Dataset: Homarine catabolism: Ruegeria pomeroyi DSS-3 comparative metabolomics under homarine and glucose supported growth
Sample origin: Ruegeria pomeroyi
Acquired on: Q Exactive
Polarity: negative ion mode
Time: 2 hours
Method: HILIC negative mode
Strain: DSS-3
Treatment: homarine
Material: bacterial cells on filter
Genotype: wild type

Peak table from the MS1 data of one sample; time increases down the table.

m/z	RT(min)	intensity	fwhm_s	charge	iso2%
123.030	24.54	3.0e5	45	-	-
124.027	24.54	1.4e5	9	-	-
294.085	24.54	1.3e5	20	-	-
120.971	24.54	1.1e5	38	-	-
249.063	24.54	1.0e5	25	-	-
240.063	24.54	6.1e4	11	-	-
291.085	24.54	5.6e4	7	-	-
174.078	24.55	1.0e5	16	-	-
276.074	24.55	7.6e4	8	-	-
279.074	24.55	5.8e4	8	-	-
89.023	24.57	2.0e5	42	-	-
100.022	24.57	1.1e5	24	-	-
267.074	24.57	1.1e5	25	-	-
121.014	24.57	8.9e4	15	-	-
114.055	24.57	7.7e4	23	-	-
197.056	24.57	7.5e4	7	-	-
222.063	24.57	7.4e4	14	-	-
265.058	24.57	7.2e4	11	-	-
242.068	24.57	6.2e4	9	-	-
121.028	24.58	1.5e5	12	-	-
260.079	24.58	1.1e5	21	-	-
214.082	24.58	1.1e5	18	-	-
208.084	24.58	8.0e4	8	-	-
90.018	24.60	2.7e5	23	-	-
96.032	24.60	2.1e5	50	-	-
172.976	24.60	6.1e4	7	-	-
96.055	24.62	2.3e5	97	-	-
61.003	24.62	6.8e4	12	-	-
216.052	24.63	1.1e5	38	-	-
68.997	24.63	7.7e4	21	-	-
227.078	24.63	6.8e4	7	-	-
103.039	24.65	1.1e5	6	-	-
220.072	24.65	9.2e4	14	-	-
82.960	24.65	9.0e4	14	-	-
75.027	24.65	8.9e4	27	-	-
112.027	24.66	1.7e5	25	-	-
67.001	24.66	1.1e5	46	-	-
122.071	24.66	7.8e4	7	-	-
163.070	24.66	6.3e4	8	-	-
112.014	24.68	2.9e5	76	-	-
84.044	24.68	1.2e5	35	-	-
226.073	24.68	1.1e5	32	-	-
146.054	24.68	9.1e4	11	-	-
63.961	24.68	9.1e4	34	-	-
111.008	24.68	7.5e4	7	-	-
180.077	24.69	3.0e5	77	-	-
171.040	24.69	2.2e5	61	-	-
106.016	24.69	1.7e5	6	-	-
99.055	24.69	1.6e5	45	-	-
75.019	24.69	1.2e5	20	-	-
105.018	24.69	1.2e5	29	-	-
151.033	24.69	8.8e4	24	-	-
139.033	24.69	8.4e4	20	-	-
94.012	24.69	7.4e4	7	-	-
102.055	24.71	2.0e5	56	-	-
131.045	24.71	1.7e5	47	-	-
161.082	24.71	9.2e4	5	-	-
242.068	24.71	8.7e4	6	-	-
295.068	24.71	7.2e4	6	-	-
64.018	24.72	1.0e5	40	-	-
278.090	24.72	6.9e4	8	-	-
234.099	24.74	1.1e5	12	-	-
151.038	24.74	9.6e4	20	-	-
290.090	24.74	7.8e4	11	-	-
125.054	24.75	9.7e4	10	-	-
252.074	24.75	6.9e4	13	-	-
141.001	24.77	9.3e4	36	-	-
117.018	24.79	2.3e5	13	-	-
99.008	24.80	1.8e5	68	-	-
153.041	24.82	2.2e5	28	-	-
117.029	24.82	2.1e5	30	-	-
157.025	24.82	1.6e5	49	-	-
145.025	24.82	1.5e5	26	-	-
118.013	24.82	1.5e5	55	-	-
246.063	24.82	9.2e4	10	-	-
126.055	24.82	8.6e4	6	-	-
103.029	24.82	8.3e4	6	-	-
162.041	24.82	7.6e4	8	-	-
137.071	24.82	7.4e4	9	-	-
133.015	24.82	7.1e4	6	-	-
241.058	24.82	5.9e4	5	-	-
144.029	24.83	3.0e5	43	-	-
142.025	24.83	2.2e5	51	-	-
106.016	24.83	1.5e5	7	-	-
202.062	24.83	9.3e4	13	-	-
192.052	24.83	8.5e4	43	-	-
250.095	24.83	7.8e4	5	-	-
124.003	24.85	1.9e5	23	-	-
131.009	24.85	8.8e4	23	-	-
66.010	24.85	8.3e4	5	-	-
99.027	24.86	2.4e5	58	-	-
190.081	24.86	7.1e4	6	-	-
119.048	24.86	6.5e4	11	-	-
100.014	24.86	6.3e4	8	-	-
115.050	24.88	2.9e5	9	-	-
61.017	24.88	1.6e5	18	-	-
61.003	24.88	7.4e4	8	-	-
107.060	24.88	7.1e4	8	-	-
189.041	24.89	2.7e5	66	-	-
128.009	24.89	2.0e5	55	-	-
203.093	24.89	9.0e4	21	-	-
197.057	24.89	8.5e4	8	-	-
258.100	24.89	7.7e4	15	-	-
111.008	24.89	7.5e4	10	-	-
229.084	24.89	6.7e4	9	-	-
166.025	24.91	2.3e5	61	-	-
140.034	24.91	1.8e5	55	-	-
147.019	24.91	1.4e5	60	-	-
152.082	24.91	8.1e4	38	-	-
227.057	24.91	7.0e4	6	-	-
140.054	24.92	1.1e5	22	-	-
180.957	24.92	7.2e4	10	-	-
242.068	24.92	7.1e4	6	-	-
204.077	24.92	7.0e4	6	-	-
121.003	24.96	2.4e5	60	-	-
169.025	24.96	2.2e5	48	-	-
